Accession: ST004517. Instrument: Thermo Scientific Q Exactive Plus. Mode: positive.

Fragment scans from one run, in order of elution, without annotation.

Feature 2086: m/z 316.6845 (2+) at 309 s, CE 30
299.1569   182 / 298.6738   177 /
289.6690   249 / 275.1648   269 /
274.6636   999 / 116.0706   527 /
103.0389   217 / 86.0966   663 /
72.0814   287 / 70.0657   359

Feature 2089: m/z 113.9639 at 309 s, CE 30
97.4284   465 / 97.4232   744 /
82.9470   499 / 82.8840   489 /
81.2950   436 / 68.7417   999 /
68.7379   914 / 65.7205   470 /
62.8514   494

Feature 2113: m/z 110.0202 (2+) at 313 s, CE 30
200.4553   887 / 186.5020   963 /
170.0241   999 / 166.5712   836 /
163.4808   915 / 152.4747   941 /
68.3861   812

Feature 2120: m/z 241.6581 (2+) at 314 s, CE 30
383.2408   183 / 268.1770   438 /
239.1499   708 / 138.0663   99 /
127.0865   132 / 116.0706   999 /
112.0865   97 / 72.0812   991 /
70.0657   803 / 55.0549   101

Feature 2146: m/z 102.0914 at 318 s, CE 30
97.4245   602 / 93.1578   122 /
67.9168   999 / 57.1962   135 /
55.2821   116 / 54.8193   130

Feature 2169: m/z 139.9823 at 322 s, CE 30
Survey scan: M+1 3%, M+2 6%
139.9825   508 / 116.9662   999 /
109.1344   208 / 50.9438   209

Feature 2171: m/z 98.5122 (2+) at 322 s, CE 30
131.9739   121 / 113.9636   153 /
87.0042   223 / 81.0701   999 /
79.0546   237 / 71.0495   81 /
70.0654   112 / 57.9354   108 /
56.0501   79 / 55.0548   148

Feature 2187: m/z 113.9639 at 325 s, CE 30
105.8597   999 / 95.5078   805 /
77.6427   954 / 76.3636   754 /
70.4880   836 / 61.9132   814

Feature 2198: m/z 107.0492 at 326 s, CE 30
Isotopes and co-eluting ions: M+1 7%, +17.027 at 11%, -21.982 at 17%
94.1155   714 / 83.8090   765 /
81.5264   693 / 73.4841   704 /
70.6091   999 / 55.6792   634

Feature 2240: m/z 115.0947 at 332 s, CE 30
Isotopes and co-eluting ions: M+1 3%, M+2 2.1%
97.4256   508 / 86.3557   282 /
68.7847   353 / 68.7814   999

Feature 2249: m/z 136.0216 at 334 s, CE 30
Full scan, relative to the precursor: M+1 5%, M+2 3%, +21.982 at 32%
136.0215   746 / 110.7474   254 /
97.4250   570 / 68.7764   999 /
66.0394   321 / 63.5115   289 /
59.3110   274 / 51.2449   250 /
50.8216   279

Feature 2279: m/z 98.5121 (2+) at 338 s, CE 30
131.9744   110 / 113.9640   164 /
87.0043   301 / 81.0702   999 /
79.0546   265 / 72.9376   106 /
70.0657   163 / 68.4991   205 /
57.9355   163 / 55.0549   188

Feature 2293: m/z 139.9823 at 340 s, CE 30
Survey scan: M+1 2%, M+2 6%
139.9822   686 / 116.9660   999 /
101.7496   231 / 70.6136   324 /
64.9102   237

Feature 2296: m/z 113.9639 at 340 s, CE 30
97.4262   999 / 75.7927   656 /
74.4402   828 / 70.1153   876 /
67.7941   699

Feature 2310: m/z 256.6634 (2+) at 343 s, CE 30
371.2404   492 / 239.1503   642 /
116.0705   950 / 114.0914   999 /
86.0965   407 / 84.0810   203 /
72.0813   639 / 70.0657   701 /
68.4712   307 / 68.4673   178

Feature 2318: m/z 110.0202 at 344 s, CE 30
93.5410   923 / 92.0138   999 /
57.3745   874

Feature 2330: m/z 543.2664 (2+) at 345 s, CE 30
808.3999   171 / 807.4019   370 /
772.4801   58 / 708.3259   81 /
439.1576   105 / 280.1364   105 /
279.1339   999 / 195.0880   72 /
110.0715   301 / 91.0469   54

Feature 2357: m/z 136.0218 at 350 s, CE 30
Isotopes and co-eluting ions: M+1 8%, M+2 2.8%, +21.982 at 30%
136.0215   923 / 97.4230   581 /
89.7267   278 / 68.9607   999 /
63.5903   286 / 63.1535   288 /
58.9373   277

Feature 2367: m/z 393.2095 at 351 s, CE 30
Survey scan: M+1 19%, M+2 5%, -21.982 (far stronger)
393.2095   999 / 151.0281   12 /
150.0272   15 / 149.0241   13 /
120.0809   15 / 116.0704   11 /
86.0965   19 / 84.0811   14 /
70.0657   23 / 57.0703   10

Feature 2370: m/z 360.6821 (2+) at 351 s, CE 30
506.2602   337 / 263.1392   542 /
215.1031   159 / 187.1079   999 /
142.0859   148 / 129.1022   219 /
127.0865   190 / 86.0967   353 /
72.0813   457 / 70.0657   651

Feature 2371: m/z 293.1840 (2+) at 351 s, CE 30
357.2506   339 / 244.1654   590 /
201.1238   736 / 147.1132   260 /
116.0707   247 / 101.0599   418 /
88.0394   267 / 86.0968   999 /
84.0811   335 / 70.0657   596

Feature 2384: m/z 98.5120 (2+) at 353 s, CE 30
113.9638   155 / 87.0042   286 /
81.0701   999 / 79.0545   283 /
72.9377   202 / 70.0656   102 /
69.9927   100 / 57.9356   138 /
55.0549   118 / 53.0392   97

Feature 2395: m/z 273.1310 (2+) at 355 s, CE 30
432.1685   55 / 388.1796   88 /
273.1301   69 / 230.0963   179 /
203.0821   100 / 186.1061   523 /
127.0326   137 / 87.1001   41 /
86.0967   999 / 60.0815   107

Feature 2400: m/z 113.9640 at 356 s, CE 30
95.6190   999 / 56.5692   847 /
55.3073   964

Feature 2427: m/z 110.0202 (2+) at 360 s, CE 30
134.9931   706 / 84.7595   740 /
62.5560   754 / 60.5483   999 /
60.0589   671

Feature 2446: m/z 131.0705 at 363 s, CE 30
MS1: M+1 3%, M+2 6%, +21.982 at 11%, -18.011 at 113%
97.4239   557 / 68.4905   999 /
60.7456   243

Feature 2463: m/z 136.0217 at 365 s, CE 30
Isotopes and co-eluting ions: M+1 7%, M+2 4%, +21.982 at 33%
136.0215   596 / 131.9269   248 /
101.4110   213 / 97.4237   517 /
95.8993   217 / 78.1334   220 /
68.6599   999 / 55.7747   214 /
51.5968   300

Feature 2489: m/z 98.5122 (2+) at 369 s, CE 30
113.9640   190 / 96.0096   94 /
88.0045   134 / 87.0042   275 /
81.0701   999 / 79.0546   298 /
72.9379   99 / 70.0656   166 /
57.9356   127 / 55.0550   183

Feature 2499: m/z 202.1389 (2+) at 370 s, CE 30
261.1597   103 / 195.1130   277 /
140.0990   194 / 139.5968   999 /
126.0915   400 / 125.0836   563 /
124.0754   141 / 86.0968   107 /
84.0811   100 / 68.1260   168

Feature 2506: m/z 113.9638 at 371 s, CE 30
101.9031   139 / 97.4284   302 /
97.4220   338 / 71.2881   120 /
69.4095   137 / 68.0557   999 /
67.4280   139 / 56.3018   140 /
52.1531   136 / 50.4014   124

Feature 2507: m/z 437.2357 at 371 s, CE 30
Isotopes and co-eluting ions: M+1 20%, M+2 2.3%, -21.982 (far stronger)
437.2361   999 / 401.2300   5 /
86.0966   7 / 70.0040   7

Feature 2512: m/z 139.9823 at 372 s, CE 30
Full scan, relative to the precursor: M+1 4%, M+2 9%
139.9824   611 / 116.9663   814 /
115.2376   280 / 97.4232   611 /
81.1139   298 / 72.7091   262 /
68.6851   999 / 68.5155   281

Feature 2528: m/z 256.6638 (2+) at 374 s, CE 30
371.2414   335 / 298.1858   210 /
239.1502   627 / 129.0660   325 /
116.0706   911 / 114.0914   944 /
86.0967   330 / 83.0859   390 /
72.0814   454 / 70.0657   999

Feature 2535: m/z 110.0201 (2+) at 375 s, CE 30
195.4153   841 / 186.2833   992 /
157.7524   787 / 129.3669   775 /
93.5583   851 / 79.8157   832 /
78.2659   852 / 69.7866   930 /
62.5307   837 / 55.1263   999

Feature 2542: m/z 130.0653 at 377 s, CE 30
120.1842   809 / 97.4261   999 /
79.1696   755 / 75.8177   926 /
68.4266   705 / 51.9319   736

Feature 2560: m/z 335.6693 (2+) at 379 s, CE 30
369.2253   833 / 335.6686   375 /
274.1194   454 / 213.1238   408 /
159.0918   321 / 143.1186   306 /
132.0806   332 / 112.0870   292 /
70.0656   999 / 70.0293   846

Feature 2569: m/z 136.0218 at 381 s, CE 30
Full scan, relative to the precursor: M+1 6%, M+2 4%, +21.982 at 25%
136.0219   640 / 131.4339   203 /
121.2537   186 / 120.0470   209 /
109.3771   184 / 107.1786   205 /
97.4255   504 / 68.4428   222 /
68.2926   999 / 51.0340   224

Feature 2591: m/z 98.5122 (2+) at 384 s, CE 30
131.9744   134 / 113.9638   173 /
98.5123   87 / 87.0044   245 /
81.0702   999 / 79.0546   272 /
72.9376   162 / 70.0658   73 /
69.9948   115 / 55.0549   119

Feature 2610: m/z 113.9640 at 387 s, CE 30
97.4245   539 / 68.3743   169 /
68.2028   999 / 62.4733   163 /
50.6703   150

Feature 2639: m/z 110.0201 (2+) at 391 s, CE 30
215.7395   770 / 186.5987   720 /
112.7756   740 / 97.4250   902 /
86.1716   732 / 79.9692   686 /
71.3817   751 / 70.0983   999 /
70.0950   874 / 52.8673   712

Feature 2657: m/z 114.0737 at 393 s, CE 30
110.6633   913 / 81.3820   839 /
70.6162   999 / 61.3191   768 /
61.1966   905 / 54.4285   790

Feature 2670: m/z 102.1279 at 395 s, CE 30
97.4257   981 / 86.6072   943 /
86.3914   857 / 82.3009   999 /
76.9810   973 / 69.1735   843 /
66.6741   980 / 59.5197   879

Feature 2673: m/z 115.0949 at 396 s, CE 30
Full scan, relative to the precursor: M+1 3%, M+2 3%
96.2001   978 / 65.6937   841 /
61.5947   879 / 59.2627   999

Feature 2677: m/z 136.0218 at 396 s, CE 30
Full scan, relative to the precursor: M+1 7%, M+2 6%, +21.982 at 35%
136.0220   901 / 101.1354   220 /
97.4234   419 / 91.4997   237 /
81.0197   226 / 74.7716   230 /
68.5389   999 / 68.1966   230

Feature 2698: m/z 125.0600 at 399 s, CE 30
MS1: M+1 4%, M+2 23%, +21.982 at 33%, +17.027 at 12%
97.4238   949 / 89.3003   999 /
51.6587   903

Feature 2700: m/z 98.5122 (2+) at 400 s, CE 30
131.9742   101 / 113.9640   190 /
96.0095   99 / 87.0044   272 /
81.0703   999 / 79.0545   275 /
72.9377   177 / 71.0497   103 /
70.0658   115 / 55.0550   113

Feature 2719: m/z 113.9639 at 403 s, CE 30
107.8301   217 / 100.5448   221 /
97.4257   676 / 93.0179   173 /
90.6637   220 / 68.2073   327 /
68.2033   999 / 62.3046   169

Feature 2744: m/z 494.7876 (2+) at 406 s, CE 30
788.4502   252 / 486.2837   97 /
485.7819   197 / 203.1398   107 /
201.1236   353 / 173.1287   999 /
129.1023   324 / 87.0554   96 /
86.0967   827 / 84.0811   177

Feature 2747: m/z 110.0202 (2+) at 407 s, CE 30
120.9500   845 / 99.2947   884 /
81.5215   862 / 80.7355   869 /
63.1481   848 / 60.2489   904 /
58.3721   999

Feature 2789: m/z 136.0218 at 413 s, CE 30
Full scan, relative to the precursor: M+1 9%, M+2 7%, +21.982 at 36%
136.0217   999 / 69.0793   417 /
68.9042   407 / 63.9672   415

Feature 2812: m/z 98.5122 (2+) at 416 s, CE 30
131.9743   166 / 113.9637   141 /
97.0098   91 / 87.0042   292 /
81.0703   999 / 79.0546   346 /
72.9379   161 / 70.0658   205 /
57.9355   110 / 55.0551   176

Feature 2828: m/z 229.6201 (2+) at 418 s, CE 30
162.0933   329 / 153.0880   964 /
144.5845   154 / 144.0826   619 /
139.5919   189 / 139.0905   999 /
131.0747   326 / 111.0592   223 /
110.0514   239 / 98.0513   319

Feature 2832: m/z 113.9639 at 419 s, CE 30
97.4278   602 / 97.4222   602 /
68.2997   999 / 68.2956   734 /
62.1058   338 / 57.3933   273 /
55.8332   272 / 55.3144   315

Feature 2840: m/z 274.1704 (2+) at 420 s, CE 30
177.1127   94 / 133.0859   374 /
102.0679   197 / 97.4223   145 /
89.0599   999 / 87.0442   107 /
80.0550   134 / 73.0290   386 /
67.7894   389 / 58.0422   104

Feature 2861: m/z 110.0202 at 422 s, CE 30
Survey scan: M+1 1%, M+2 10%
97.4229   798 / 93.4021   634 /
70.1012   999 / 70.0979   846

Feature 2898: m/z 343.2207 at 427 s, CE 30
209.0811   283 / 177.0548   90 /
168.0738   51 / 167.0705   999 /
166.0865   27 / 107.0493   21

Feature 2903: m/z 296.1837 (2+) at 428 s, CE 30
177.1123   143 / 133.0861   433 /
124.0813   72 / 102.0677   114 /
89.0599   999 / 87.0444   62 /
80.0548   140 / 73.0289   221 /
67.9262   104 / 58.0421   64

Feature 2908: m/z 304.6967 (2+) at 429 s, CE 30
177.1125   162 / 155.0998   75 /
133.0862   526 / 124.0810   45 /
102.0677   132 / 89.0600   999 /
87.0444   64 / 80.0549   118 /
73.0291   185 / 67.8041   150

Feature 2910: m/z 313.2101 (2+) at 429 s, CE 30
415.2545   84 / 296.1839   268 /
221.1391   76 / 199.1256   95 /
177.1128   236 / 133.0862   491 /
120.0810   999 / 102.0677   75 /
89.0600   808 / 73.0291   79

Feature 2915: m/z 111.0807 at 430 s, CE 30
97.9083   330 / 97.4280   944 /
97.4212   999 / 79.9558   333 /
77.7260   353 / 68.5087   365

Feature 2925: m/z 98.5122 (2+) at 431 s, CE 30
113.9641   193 / 97.0099   121 /
87.0042   270 / 81.0703   999 /
79.0547   268 / 72.9377   150 /
70.0658   111 / 68.4428   100 /
68.4389   136 / 55.0550   195

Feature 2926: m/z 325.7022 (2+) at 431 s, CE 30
177.1123   114 / 167.0712   171 /
145.0501   119 / 133.0861   581 /
101.0598   189 / 98.9842   244 /
89.0599   841 / 87.0443   999 /
73.0290   190 / 59.0498   298

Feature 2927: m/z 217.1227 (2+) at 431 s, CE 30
312.2179   476 / 162.1127   482 /
109.0652   175 / 105.0004   300 /
97.4232   274 / 87.0443   231 /
86.9902   514 / 85.0288   999 /
81.0705   192 / 58.9957   505

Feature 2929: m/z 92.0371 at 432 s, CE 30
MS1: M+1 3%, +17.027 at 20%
89.0023   999 / 52.0190   370

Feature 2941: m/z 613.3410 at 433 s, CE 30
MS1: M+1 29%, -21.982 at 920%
613.3419   999 / 523.1023   6 /
70.0658   6 / 68.1494   50 /
68.1452   17

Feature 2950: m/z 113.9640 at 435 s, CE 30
97.4282   248 / 97.4217   206 /
70.0418   90 / 67.7844   999 /
56.1609   93 / 51.7596   99

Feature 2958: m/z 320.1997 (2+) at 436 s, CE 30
303.1744   254 / 177.1127   202 /
177.0551   709 / 145.0290   134 /
133.0861   678 / 103.0390   494 /
97.4249   254 / 89.0598   999 /
87.0443   395 / 68.0798   388

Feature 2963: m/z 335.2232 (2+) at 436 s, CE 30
318.1973   206 / 221.1382   88 /
199.1255   73 / 177.1126   161 /
133.0859   394 / 89.0599   999 /
87.0443   82 / 80.0546   67 /
73.0290   123 / 68.2807   160

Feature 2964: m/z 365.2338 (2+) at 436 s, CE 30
347.7137   170 / 199.1259   81 /
177.1123   138 / 133.0861   359 /
131.0702   110 / 89.0599   640 /
87.0443   999 / 80.0547   83 /
73.0290   99 / 68.5083   120

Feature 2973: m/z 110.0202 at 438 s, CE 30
97.4256   978 / 90.8722   411 /
87.9678   361 / 78.0758   327 /
68.3159   826 / 68.3119   999 /
60.7828   411 / 57.0999   333

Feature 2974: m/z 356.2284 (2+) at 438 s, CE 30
339.2021   135 / 283.1759   120 /
177.1122   65 / 133.0860   186 /
103.0392   70 / 101.0600   86 /
89.0599   332 / 87.0443   999 /
73.0290   272 / 59.0498   59

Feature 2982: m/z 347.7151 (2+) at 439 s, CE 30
177.1127   120 / 133.0860   294 /
131.0704   73 / 113.0600   52 /
102.0677   58 / 89.0599   618 /
87.0443   999 / 73.0290   93 /
67.9524   143 / 59.0498   45

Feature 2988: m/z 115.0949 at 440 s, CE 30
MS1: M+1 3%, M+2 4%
97.4236   410 / 91.9224   272 /
78.5948   213 / 68.5314   999

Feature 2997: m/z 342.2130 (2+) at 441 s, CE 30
325.2238   525 / 221.1394   200 /
133.0862   631 / 117.0912   272 /
103.0755   272 / 103.0391   436 /
97.4253   354 / 89.0599   733 /
87.0444   394 / 59.0499   999

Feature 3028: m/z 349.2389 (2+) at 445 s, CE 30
221.1392   102 / 177.1126   207 /
133.0863   548 / 102.0681   68 /
97.4228   59 / 89.0600   999 /
87.0443   148 / 80.0549   141 /
73.0291   85 / 68.3904   83

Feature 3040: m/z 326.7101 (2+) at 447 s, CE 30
221.1390   73 / 177.1125   216 /
155.0994   93 / 133.0862   529 /
102.0677   119 / 98.9844   152 /
89.0600   999 / 87.0443   92 /
80.0549   150 / 73.0290   180

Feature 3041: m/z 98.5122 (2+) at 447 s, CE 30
131.9746   100 / 113.9641   142 /
97.0099   111 / 87.0043   336 /
81.0703   999 / 79.0548   273 /
72.9379   114 / 67.8977   367 /
55.0550   116 / 53.0394   76

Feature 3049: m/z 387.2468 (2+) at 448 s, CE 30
369.7287   207 / 228.6445   85 /
221.1389   69 / 177.1126   127 /
133.0861   325 / 131.0703   106 /
97.4267   110 / 89.0600   664 /
87.0443   999 / 73.0291   80

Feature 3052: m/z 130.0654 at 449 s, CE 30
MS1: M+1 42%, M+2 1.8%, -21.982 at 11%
115.8810   326 / 108.8842   318 /
97.4253   638 / 71.7625   280 /
68.5924   999 / 68.5884   464 /
63.1543   288 / 52.9204   267

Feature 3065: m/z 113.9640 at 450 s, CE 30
104.7597   143 / 97.4240   735 /
67.8248   999 / 54.3698   130

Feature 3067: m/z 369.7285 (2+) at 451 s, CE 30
221.1398   63 / 199.1262   43 /
177.1127   138 / 133.0862   306 /
131.0706   71 / 101.0601   57 /
89.0600   647 / 87.0443   999 /
73.0290   147 / 59.0500   85

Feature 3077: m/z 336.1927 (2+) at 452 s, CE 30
336.1917   44 / 318.6995   60 /
261.1604   340 / 233.1653   585 /
223.1081   332 / 133.0864   94 /
120.0810   999 / 103.0391   50 /
89.0600   221 / 86.0968   817

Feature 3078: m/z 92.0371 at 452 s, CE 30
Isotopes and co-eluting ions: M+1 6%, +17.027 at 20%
89.0023   411 / 68.6915   999 /
52.0189   376 / 51.1538   210

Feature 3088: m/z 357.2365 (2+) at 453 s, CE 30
340.7115   145 / 340.2099   431 /
221.1389   151 / 199.1255   131 /
177.1124   246 / 133.0861   555 /
102.0677   119 / 89.0599   999 /
80.0549   144 / 73.0290   162

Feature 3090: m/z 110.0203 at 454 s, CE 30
99.3362   256 / 97.4277   611 /
90.5751   257 / 84.2776   249 /
79.5139   254 / 68.2327   999 /
68.2288   570 / 54.3834   270

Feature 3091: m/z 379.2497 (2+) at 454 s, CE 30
362.2213   234 / 340.2105   225 /
199.1259   121 / 177.1123   195 /
133.0860   531 / 89.0600   999 /
87.0443   184 / 80.0552   125 /
73.0292   165 / 67.9227   290

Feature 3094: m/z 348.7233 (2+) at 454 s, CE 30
340.2097   86 / 221.1388   115 /
199.1255   119 / 177.1123   262 /
133.0860   558 / 102.0676   112 /
89.0599   999 / 87.0443   91 /
80.0548   131 / 73.0290   178

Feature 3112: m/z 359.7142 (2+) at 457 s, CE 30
569.3157   345 / 525.2887   361 /
481.2631   260 / 351.2007   290 /
188.1037   184 / 177.1123   174 /
166.0905   222 / 133.0860   486 /
89.0599   999 / 87.0444   186

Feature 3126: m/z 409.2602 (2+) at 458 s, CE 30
391.7412   223 / 228.6439   79 /
177.1123   105 / 133.0862   380 /
131.0704   89 / 89.0600   682 /
87.0444   999 / 80.0547   91 /
73.0289   104 / 68.3846   78

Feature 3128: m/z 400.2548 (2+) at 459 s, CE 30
383.2282   151 / 219.1238   61 /
133.0862   149 / 131.0707   51 /
103.0392   92 / 101.0598   70 /
89.0600   262 / 87.0443   999 /
73.0290   100 / 59.0498   69

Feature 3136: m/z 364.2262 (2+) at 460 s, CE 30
347.1995   240 / 338.1943   336 /
221.1387   147 / 177.1123   224 /
133.0861   555 / 103.0391   625 /
89.0599   999 / 87.0443   584 /
73.0290   145 / 59.0498   133

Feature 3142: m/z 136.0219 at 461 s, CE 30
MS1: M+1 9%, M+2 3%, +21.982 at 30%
136.0222   521 / 104.6129   160 /
97.4245   999 / 68.9421   180 /
68.7518   160 / 52.9808   189

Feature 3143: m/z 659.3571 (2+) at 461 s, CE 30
1089.5586   279 / 985.5682   180 /
659.3574   999 / 333.1414   152 /
229.1554   815 / 228.0986   236 /
226.1554   207 / 175.0716   150 /
157.0612   215 / 129.1024   198

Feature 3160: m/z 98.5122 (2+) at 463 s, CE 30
131.9747   112 / 113.9638   184 /
96.0093   85 / 87.0043   263 /
81.0702   999 / 79.0546   246 /
72.9377   113 / 70.0657   157 /
68.3910   302 / 56.9429   79

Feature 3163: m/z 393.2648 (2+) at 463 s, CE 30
740.4635   155 / 723.4351   89 /
221.1384   66 / 177.1120   186 /
133.0863   475 / 103.0392   273 /
89.0600   999 / 87.0444   429 /
73.0292   75 / 67.8375   239

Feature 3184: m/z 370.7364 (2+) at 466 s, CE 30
362.2233   106 / 221.1390   147 /
199.1257   123 / 177.1125   266 /
133.0862   550 / 102.0677   109 /
89.0600   999 / 87.0444   111 /
80.0549   134 / 73.0291   175

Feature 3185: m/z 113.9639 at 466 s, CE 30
97.4245   668 / 96.4529   272 /
68.2603   999 / 67.6829   231 /
54.4316   234

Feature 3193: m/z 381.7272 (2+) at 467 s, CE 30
613.3391   244 / 569.3162   307 /
525.2891   243 / 373.2131   265 /
182.0816   169 / 177.1125   139 /
133.0862   456 / 89.0600   999 /
87.0443   142 / 68.1012   162

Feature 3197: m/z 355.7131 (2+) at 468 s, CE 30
177.1124   317 / 133.0860   669 /
103.0756   184 / 103.0391   770 /
89.0599   999 / 87.0443   494 /
80.0549   173 / 73.0290   413 /
68.2126   188 / 59.0498   231

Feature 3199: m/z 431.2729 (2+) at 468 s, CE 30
414.2578   68 / 413.7553   162 /
228.6444   91 / 177.1126   114 /
133.0861   390 / 131.0707   70 /
89.0600   679 / 87.0443   999 /
73.0289   97 / 68.2341   87

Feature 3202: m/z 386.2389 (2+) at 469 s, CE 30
368.7209   212 / 360.7093   222 /
360.2076   695 / 177.1125   184 /
133.0862   508 / 131.0706   152 /
109.0575   160 / 103.0392   581 /
89.0600   999 / 87.0444   856

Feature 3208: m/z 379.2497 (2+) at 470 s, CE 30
362.7246   142 / 362.2229   431 /
221.1389   152 / 199.1255   116 /
177.1124   213 / 133.0861   551 /
102.0677   116 / 89.0599   999 /
80.0549   139 / 73.0290   163

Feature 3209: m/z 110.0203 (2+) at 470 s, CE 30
201.1954   158 / 163.8417   156 /
127.9577   190 / 97.4250   543 /
89.3370   149 / 68.1872   999 /
66.6137   169 / 62.7834   171 /
62.3657   156 / 53.1585   151

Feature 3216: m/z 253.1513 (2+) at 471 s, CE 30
183.6363   374 / 162.6124   412 /
155.6046   410 / 122.0269   317 /
109.1012   298 / 98.9843   542 /
95.0856   351 / 85.0287   999 /
81.0702   316 / 68.2160   276

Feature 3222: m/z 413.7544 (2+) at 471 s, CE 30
177.1126   162 / 133.0863   381 /
131.0705   93 / 103.0392   78 /
101.0600   77 / 89.0600   650 /
87.0444   999 / 73.0291   172 /
67.8188   131 / 59.0500   110

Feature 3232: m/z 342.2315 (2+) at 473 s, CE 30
325.2041   192 / 296.1830   238 /
221.1396   250 / 199.1259   391 /
193.0500   453 / 177.1127   459 /
133.0861   777 / 89.0600   999 /
80.0549   343 / 73.0290   311

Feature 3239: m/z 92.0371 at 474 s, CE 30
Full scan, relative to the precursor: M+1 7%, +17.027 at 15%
89.0023   999 / 52.0189   825

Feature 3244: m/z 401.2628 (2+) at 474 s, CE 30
384.7376   148 / 384.2359   386 /
221.1388   146 / 177.1123   231 /
133.0860   563 / 102.0676   116 /
89.0599   999 / 87.0443   105 /
80.0548   133 / 73.0290   155

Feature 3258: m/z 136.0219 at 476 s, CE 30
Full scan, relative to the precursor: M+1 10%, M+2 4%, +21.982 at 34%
136.0218   590 / 68.0824   676 /
68.0783   999 / 54.9077   248

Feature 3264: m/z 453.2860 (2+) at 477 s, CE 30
435.7666   202 / 221.1391   86 /
177.1120   115 / 133.0862   403 /
131.0704   95 / 89.0599   722 /
87.0443   999 / 80.0548   76 /
73.0290   113 / 68.1535   73

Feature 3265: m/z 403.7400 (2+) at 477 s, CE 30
657.3681   189 / 613.3427   236 /
569.3135   230 / 525.2870   134 /
395.2272   341 / 232.1297   147 /
188.1034   152 / 177.1123   171 /
133.0861   439 / 89.0599   999

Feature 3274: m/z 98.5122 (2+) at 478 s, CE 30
131.9745   104 / 113.9640   175 /
87.0043   250 / 81.0703   999 /
79.0548   325 / 72.9377   178 /
70.0658   200 / 68.5542   261 /
57.9355   115 / 55.0550   122

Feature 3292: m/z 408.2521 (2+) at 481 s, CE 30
391.2268   152 / 382.2203   153 /
221.1388   140 / 177.1124   203 /
133.0861   518 / 103.0391   596 /
89.0599   999 / 87.0443   460 /
80.0549   104 / 73.0290   128

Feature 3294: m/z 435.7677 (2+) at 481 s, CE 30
199.1258   63 / 177.1126   156 /
133.0861   362 / 131.0708   81 /
113.0599   68 / 103.0391   74 /
89.0599   813 / 87.0443   999 /
73.0290   119 / 68.1935   69

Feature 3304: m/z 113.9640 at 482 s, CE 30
109.5899   232 / 97.4260   521 /
84.9949   230 / 68.1909   999 /
62.4111   178 / 57.9939   165

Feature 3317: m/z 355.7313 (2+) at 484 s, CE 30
339.2359   206 / 221.1397   214 /
177.1125   484 / 133.0862   661 /
117.0914   222 / 102.0676   187 /
89.0600   999 / 80.0548   213 /
73.0291   363 / 59.0499   427

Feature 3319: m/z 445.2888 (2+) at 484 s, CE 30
406.2495   238 / 221.1396   115 /
177.1123   216 / 133.0862   558 /
103.0391   109 / 102.0677   107 /
89.0600   999 / 87.0443   295 /
80.0549   107 / 73.0290   274

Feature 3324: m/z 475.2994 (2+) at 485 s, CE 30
458.2903   101 / 457.7842   140 /
221.1393   74 / 177.1125   151 /
133.0862   514 / 131.0706   115 /
89.0600   857 / 87.0443   999 /
73.0290   125 / 68.1477   140
